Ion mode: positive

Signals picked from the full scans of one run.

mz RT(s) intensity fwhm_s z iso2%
111.522 661 3.2e1 25 - -
102.012 661 6.1e0 4 - -
243.891 662 1.9e1 5 - -
144.986 662 8.1e0 4 - -
201.012 662 1.1e1 5 - -
274.857 662 8.1e0 6 - -
159.970 663 1.6e1 4 - -
163.991 663 9.1e0 4 - -
259.210 663 8.1e0 6 - -
595.285 664 1.2e1 4 - -
153.986 664 1.1e1 4 - -
142.963 664 1.1e1 5 - -
139.991 664 4.5e1 13 - -
494.334 664 1.4e1 3 - -
480.297 665 1.8e1 5 - -
223.997 665 9.1e0 5 - -
302.984 665 6.1e0 6 - -
469.252 665 1.7e1 6 - -
337.275 666 3.3e1 6 - -
527.248 666 1.3e1 4 - -
282.924 666 1.1e1 5 - -
635.213 667 4.1e1 4 - -
633.214 667 3.9e1 12 - -
140.998 667 1.8e1 5 - -
140.960 667 1.6e1 4 - -
145.928 667 9.9e0 4 - -
130.010 667 6.1e0 5 - -
561.269 668 2.2e1 2 - -
558.170 668 2.0e1 5 - -
467.126 668 8.7e0 3 - -
101.069 668 7.1e0 3 - -
368.154 668 6.1e0 5 - -
110.021 668 3.6e1 9 - -
452.247 668 3.1e1 4 - -
412.218 668 2.1e1 8 - -
488.250 668 1.0e1 3 - -
128.953 669 4.8e1 14 - -
494.322 669 1.6e1 6 - -
619.268 669 1.4e1 5 - -
632.200 669 3.4e1 7 - -
111.522 669 2.9e1 6 - -
620.275 669 1.0e1 8 - -
143.962 670 3.3e1 6 - -
637.199 670 2.0e1 7 - -
158.003 670 1.2e1 4 - -
199.987 670 7.1e0 5 - -
523.534 670 6.7e0 4 - -
241.893 670 3.4e1 5 - -
452.255 670 2.5e1 8 - -
171.990 670 1.1e1 5 - -
140.994 671 2.4e1 2 - -
145.957 671 1.3e1 5 - -
143.959 672 2.3e1 4 - -
288.630 672 1.2e1 5 - -
111.520 672 3.5e1 13 - -
223.992 672 1.4e1 7 - -
243.892 672 1.4e1 6 - -
334.243 673 3.8e1 5 - -
184.990 673 3.3e1 7 - -
569.237 673 1.3e1 6 - -
110.523 673 1.0e1 4 - -
523.293 673 5.0e1 4 - -
497.314 673 2.6e1 8 - -
596.320 673 1.0e1 5 - -
100.014 674 1.2e1 4 - -
278.224 674 9.4e0 3 - -
506.261 674 1.9e1 5 - -
111.984 674 1.4e1 6 - -
467.141 674 1.0e1 4 - -
337.276 675 4.1e1 6 - -
241.889 675 3.5e1 5 - -
336.266 675 2.8e1 2 - -
100.011 675 1.2e1 4 - -
453.260 675 6.9e0 9 - -
480.115 675 6.1e0 6 - -
561.182 676 3.1e1 6 - -
470.245 676 2.8e1 4 - -
149.953 676 6.1e0 6 - -
113.017 676 1.9e1 12 - -
111.979 676 1.8e1 3 - -
144.984 676 8.1e0 3 - -
600.183 677 1.0e1 5 - -
140.967 677 7.6e0 2 - -
336.272 677 3.7e1 5 - -
559.184 677 3.6e1 9 - -
155.000 677 3.1e1 8 - -
229.050 677 1.9e1 5 - -
1009.492 677 1.6e1 3 - -
287.131 677 1.0e1 6 - -
158.006 677 8.1e0 3 - -
489.150 677 7.1e0 4 - -
241.886 678 3.1e1 6 - -
527.252 678 3.0e1 8 - -
263.241 678 1.2e1 7 - -
507.281 678 4.2e1 4 - -
125.968 678 7.1e0 5 - -
101.009 678 6.1e0 5 - -
560.183 679 2.1e1 9 - -
403.156 679 9.1e0 4 - -
124.958 679 7.0e0 8 - -
